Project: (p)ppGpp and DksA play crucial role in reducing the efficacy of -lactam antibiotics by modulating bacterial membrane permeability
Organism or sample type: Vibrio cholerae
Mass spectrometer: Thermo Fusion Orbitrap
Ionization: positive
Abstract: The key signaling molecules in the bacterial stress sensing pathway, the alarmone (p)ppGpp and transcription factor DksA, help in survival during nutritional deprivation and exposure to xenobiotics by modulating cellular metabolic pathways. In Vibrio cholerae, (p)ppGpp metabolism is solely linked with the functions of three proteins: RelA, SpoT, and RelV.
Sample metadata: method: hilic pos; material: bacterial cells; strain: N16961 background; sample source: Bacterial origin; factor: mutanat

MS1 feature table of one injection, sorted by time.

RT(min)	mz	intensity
5.64	264.1806	8.1e3
5.64	292.8864	8.1e3
5.64	302.7507	6.8e3
5.64	202.9693	6.7e3
5.64	224.7931	6.5e3
5.64	284.2949	6.2e3
5.64	269.2112	6.1e3
5.67	294.9294	3.4e4
5.67	122.9246	3.4e4
5.67	127.0503	2.4e4
5.67	98.9755	2.2e4
5.67	166.1339	1.9e4
5.67	199.0012	1.8e4
5.67	142.0350	1.8e4
5.67	222.9406	1.7e4
5.67	244.7920	1.1e4
5.67	504.2664	9.4e3
5.67	270.8849	9.3e3
5.67	226.8208	9.0e3
5.67	316.7274	8.4e3
5.67	278.9519	7.9e3
5.67	392.8707	7.6e3
5.67	272.1605	7.5e3
5.67	172.9079	7.0e3
5.67	185.0213	6.4e3
5.67	228.8181	6.1e3
5.70	165.0509	6.6e4
5.70	534.2771	2.7e4
5.70	175.1077	1.5e4
5.70	158.0924	1.2e4
5.70	403.2189	1.2e4
5.70	124.0244	1.0e4
5.70	201.1234	1.0e4
5.70	220.9414	1.0e4
5.70	447.2448	8.5e3
5.70	84.0809	8.3e3
5.70	183.0615	8.3e3
5.70	136.1050	8.0e3
5.70	112.9785	7.9e3
5.70	168.8622	7.7e3
5.70	298.7258	7.5e3
5.70	134.0635	6.4e3
5.70	352.1504	6.2e3
5.70	462.8529	6.1e3
5.70	300.7534	6.0e3
5.73	234.9172	9.8e4
5.73	200.0230	7.8e4
5.73	158.0125	7.3e4
5.73	262.9719	6.8e4
5.73	218.9433	6.4e4
5.73	206.0481	6.0e4
5.73	300.9277	4.8e4
5.73	196.9524	4.5e4
5.73	146.1652	3.7e4
5.73	284.9538	2.8e4
5.73	246.9979	2.7e4
5.73	374.8604	2.6e4
5.73	358.8864	2.4e4
5.73	213.2074	2.4e4
5.73	236.9153	2.2e4
5.73	463.2399	1.7e4
5.73	164.0917	1.7e4
5.73	145.0972	1.6e4
5.73	180.9784	1.6e4
5.73	432.8190	1.4e4
5.73	299.0140	1.4e4
5.73	79.9899	1.3e4
5.73	177.0870	1.3e4
5.73	336.9044	1.3e4
5.73	220.9015	1.2e4
5.73	448.7930	1.1e4
5.73	388.9206	9.4e3
5.73	112.1122	8.8e3
5.73	302.9259	8.3e3
5.73	144.9275	7.6e3
5.73	296.9276	6.1e3
5.76	176.8753	7.6e4
5.76	138.9384	6.6e4
5.76	263.0696	6.3e4
5.76	323.0987	5.9e4
5.76	160.9014	3.6e4
5.76	314.9879	3.5e4
5.76	262.9121	2.7e4
5.76	361.0554	2.1e4
5.76	336.8447	2.1e4
5.76	246.9382	1.9e4
5.76	320.8708	1.8e4
5.76	178.8735	1.7e4
5.76	224.9562	1.6e4
5.76	129.1387	1.6e4
5.76	242.7948	1.4e4
5.76	528.3031	1.3e4
5.76	141.0053	1.3e4
5.76	433.2294	1.2e4
5.76	429.2340	1.1e4
5.76	278.9555	1.1e4
5.76	78.9558	1.1e4
5.76	184.0455	1.0e4
5.76	71.0857	9.8e3
5.76	332.8942	7.7e3
5.76	318.7247	7.5e3
5.76	302.1711	7.2e3
5.76	172.0757	6.7e3
5.76	204.9276	6.4e3
5.76	264.9102	6.4e3
5.76	256.2635	5.9e3
5.79	94.9297	5.1e4
5.79	209.1285	5.0e4
5.79	362.1922	2.5e4
5.79	251.9671	2.3e4
5.79	227.2230	1.8e4
5.79	104.9924	1.4e4
5.79	154.0050	1.1e4
5.79	208.9823	9.5e3
5.79	289.9231	9.1e3
5.79	412.7747	6.9e3
5.79	73.0762	6.1e3
5.79	323.2986	5.8e3
5.82	236.1493	4.5e4
5.82	329.1819	1.8e4
5.82	380.7878	1.7e4
5.82	382.7851	1.7e4
5.82	174.1601	1.7e4
5.82	127.1231	1.5e4
5.82	243.1339	1.4e4
5.82	169.0374	1.3e4
5.82	260.1857	1.2e4
5.82	472.6916	1.2e4
5.82	370.1376	1.0e4
5.82	137.9436	9.3e3
5.82	316.9204	8.9e3
5.82	530.6502	7.3e3
5.82	213.9345	7.2e3
5.82	314.7492	7.1e3
5.82	458.7150	6.9e3
5.82	474.6891	6.1e3
5.82	591.2988	5.8e3
5.82	116.9860	5.7e3
5.85	332.1817	3.6e4
5.85	348.1766	2.9e4
5.85	120.9663	2.8e4
5.85	130.0976	2.4e4
5.85	398.7591	1.7e4
5.85	405.1982	1.3e4
5.85	207.0975	1.3e4
5.85	178.9508	1.2e4
5.85	386.1324	1.2e4
5.85	460.2401	1.1e4
5.85	419.2139	1.0e4
5.85	490.2508	9.4e3
5.85	454.7203	7.9e3
5.85	200.1281	6.9e3
5.88	223.1190	8.5e4
5.88	259.0925	4.5e4
5.88	335.0043	3.5e4
5.88	396.7617	1.9e4
5.88	269.1496	1.9e4
5.88	297.2398	1.4e4
5.88	248.1242	1.3e4
5.88	303.1663	1.3e4
5.88	213.0870	1.3e4
5.88	373.2083	1.2e4
5.88	279.1007	1.2e4
5.88	237.0039	1.2e4
5.88	216.0867	1.2e4
5.88	319.0304	1.1e4
5.88	445.2294	9.3e3
5.88	96.9279	9.2e3
5.88	434.8896	8.6e3
5.88	99.0806	7.7e3
5.91	786.1644	9.9e4
5.91	148.0427	7.0e4
5.91	318.1660	6.3e4
5.91	324.8266	2.7e4
5.91	824.1203	2.5e4
5.91	85.0762	2.2e4
5.91	810.1334	2.0e4
5.91	299.1004	1.9e4
5.91	218.1135	1.7e4
5.91	337.0564	1.6e4
5.91	396.9336	1.5e4
5.91	270.9528	1.3e4
5.91	420.3191	1.1e4
5.91	456.7176	1.1e4
5.91	250.1650	1.0e4
5.91	248.1857	7.0e3
5.94	232.9225	7.1e4
5.94	404.9000	6.6e4
5.94	322.8291	5.5e4
5.94	306.8551	4.3e4
5.94	284.8732	4.1e4
5.94	357.0084	3.7e4
5.94	344.0911	3.3e4
5.94	250.8946	2.5e4
5.94	163.0714	2.5e4
5.94	388.9261	2.2e4
5.94	494.8065	1.9e4
5.94	442.8559	1.8e4
5.94	286.8707	1.8e4
5.94	214.0023	1.8e4
5.94	308.8527	1.7e4
5.94	190.1074	1.7e4
5.94	384.9162	1.6e4
5.94	311.8922	1.5e4
5.94	516.7886	1.5e4
5.94	216.9486	1.4e4
5.94	290.8813	1.3e4
5.94	478.8327	1.2e4
5.94	532.7626	1.2e4
5.94	222.1125	1.1e4
5.94	534.7598	1.0e4
5.94	141.1638	9.7e3
5.94	592.7189	6.0e3
5.97	355.0115	7.0e4
5.97	806.0786	3.2e4
5.97	439.0169	2.8e4
5.97	359.0072	2.3e4
5.97	392.9675	2.3e4
5.97	318.1297	2.2e4
5.97	117.1023	2.1e4
5.97	318.0949	2.1e4
5.97	195.1128	1.5e4
5.97	394.9646	1.3e4
5.97	338.1095	1.2e4
5.97	446.2249	9.6e3
6.00	923.4619	7.7e4
6.00	380.1123	7.3e4
6.00	469.2770	5.8e4
6.00	358.1973	4.7e4
6.00	261.9281	4.5e4
6.00	227.1139	4.5e4
6.00	220.0816	4.3e4
6.00	256.0694	4.0e4
6.00	923.2101	3.7e4
6.00	250.0922	3.5e4
6.00	288.1554	3.4e4
6.00	418.0682	3.3e4
6.00	598.0354	3.2e4
6.00	375.1876	2.9e4
6.00	356.1220	2.8e4
6.00	322.0550	2.6e4
6.00	320.1452	2.5e4
6.00	361.1719	2.1e4
6.00	206.0667	2.0e4
6.00	334.1610	2.0e4
6.00	193.0819	2.0e4
6.00	222.1336	2.0e4
6.00	213.2325	2.0e4
6.00	413.1435	1.9e4
6.00	215.1391	1.6e4
6.00	199.1567	1.6e4
6.00	116.0529	1.3e4
6.03	923.7116	7.6e4
6.03	625.1155	7.5e4
6.03	313.0910	7.1e4
6.03	355.0515	6.7e4
6.03	719.3094	6.4e4
6.03	630.0710	5.9e4
6.03	333.0606	5.8e4
6.03	189.1234	5.8e4
6.03	193.1183	5.4e4
6.03	192.0243	5.1e4
6.03	147.9544	4.3e4
6.03	192.1595	3.7e4
6.03	227.0339	3.3e4
6.03	286.0800	3.2e4
6.03	314.1460	2.6e4
6.03	430.2297	2.3e4
6.03	234.1085	2.3e4
6.03	307.0439	2.2e4
6.03	285.1081	2.1e4
6.03	290.9434	1.6e4
6.03	423.2351	1.5e4
6.03	189.0870	1.3e4
6.03	134.0813	1.2e4
6.06	344.1817	9.7e4
6.06	457.1120	9.1e4
6.06	131.0339	9.0e4
6.06	327.1066	7.6e4
6.06	148.1655	6.9e4
6.06	480.1139	6.5e4
6.06	375.1147	6.0e4
6.06	148.0381	5.9e4
6.06	258.1449	5.2e4
6.06	384.1878	5.1e4
6.06	290.1346	5.1e4
6.06	206.1023	4.5e4
6.06	757.2654	4.3e4
6.06	333.0696	4.1e4
6.06	289.1507	3.8e4
6.06	168.1019	3.8e4
6.06	174.0761	3.1e4
6.06	188.0144	2.8e4
6.06	273.1810	2.7e4
6.06	241.1183	2.3e4
6.06	399.1278	2.0e4
6.06	285.1445	1.9e4
6.06	267.1339	1.9e4
6.06	406.0747	1.9e4
6.06	306.0756	1.7e4
6.06	347.1563	1.7e4
6.06	148.0964	1.5e4
6.06	139.1482	1.1e4
6.06	178.0355	1.0e4
6.09	174.8864	9.2e4
6.09	662.9137	8.8e4
6.09	213.0272	8.5e4
6.09	147.5833	7.2e4
6.09	148.5401	6.8e4
6.09	146.0812	5.6e4
6.09	563.1391	4.9e4
6.09	240.0978	4.8e4
6.09	132.0768	4.7e4
6.09	927.4610	4.6e4
6.09	299.0753	3.6e4
6.09	85.0286	3.6e4
6.09	370.1722	3.2e4
6.09	330.1660	3.1e4
6.09	257.0535	3.1e4
6.09	117.0660	3.0e4
6.09	131.0470	3.0e4
6.09	157.1223	3.0e4
6.09	352.0905	3.0e4
6.09	277.1394	2.9e4
6.09	213.0982	2.9e4
6.09	316.1504	2.6e4
6.09	130.0864	2.5e4
6.09	456.1492	2.2e4
6.09	370.1126	2.1e4
6.09	391.2844	1.9e4
6.09	107.0704	1.8e4
6.09	241.0108	1.5e4
6.09	302.1347	1.4e4
6.12	314.0750	9.2e4
6.12	253.1295	8.6e4
6.12	605.0183	8.1e4
6.12	405.0095	8.0e4
6.12	162.1125	7.3e4
6.12	262.1034	7.0e4
6.12	157.0609	6.2e4
6.12	134.0449	5.7e4
6.12	846.3129	5.6e4
6.12	74.0602	5.0e4
6.12	918.1456	4.9e4
6.12	315.1087	4.9e4
6.12	332.0754	4.9e4
6.12	422.0361	4.4e4
6.12	293.1495	3.8e4
6.12	328.0907	3.5e4
6.12	455.2249	3.1e4
6.12	416.2869	2.7e4
6.12	194.1022	2.6e4
6.12	285.0983	2.6e4
6.12	284.1351	2.4e4
6.12	333.0519	2.2e4
6.12	304.1504	2.1e4
6.12	195.1208	2.0e4
6.12	257.1133	9.1e3
6.15	728.2271	8.0e4
6.15	344.0855	6.7e4
6.15	389.2507	5.0e4
6.15	325.1128	3.4e4
6.15	386.0263	3.3e4
6.15	144.0656	3.2e4
6.15	389.2031	3.2e4
6.15	288.1666	3.2e4
6.15	414.1695	3.2e4
6.15	158.0812	1.9e4
6.15	257.0744	1.8e4
6.15	233.1132	1.8e4
6.15	201.1234	1.5e4
6.15	332.1454	1.4e4
6.15	187.0714	1.2e4
6.17	247.0938	8.4e4
6.17	331.0538	7.5e4
6.17	246.9171	7.5e4
6.17	382.1721	6.4e4
6.17	730.2428	6.3e4
6.17	449.1168	5.1e4
6.17	129.0659	5.0e4
6.17	737.3199	4.6e4
6.17	620.1001	4.3e4
6.17	270.1448	4.0e4
6.17	291.1187	3.6e4
6.17	210.9768	2.8e4
6.17	259.0925	2.8e4
6.17	378.0800	2.7e4
6.17	274.1398	2.6e4
6.17	418.9307	2.5e4
6.17	230.9431	2.5e4
6.17	184.1445	2.1e4
6.17	205.0819	1.8e4
6.17	342.1660	1.8e4
6.17	342.1408	1.7e4
6.17	396.0803	1.6e4
6.17	428.0368	1.6e4
6.17	362.9991	1.3e4
6.17	222.1125	8.5e3
6.20	285.1193	1.0e5
6.20	219.0975	9.8e4
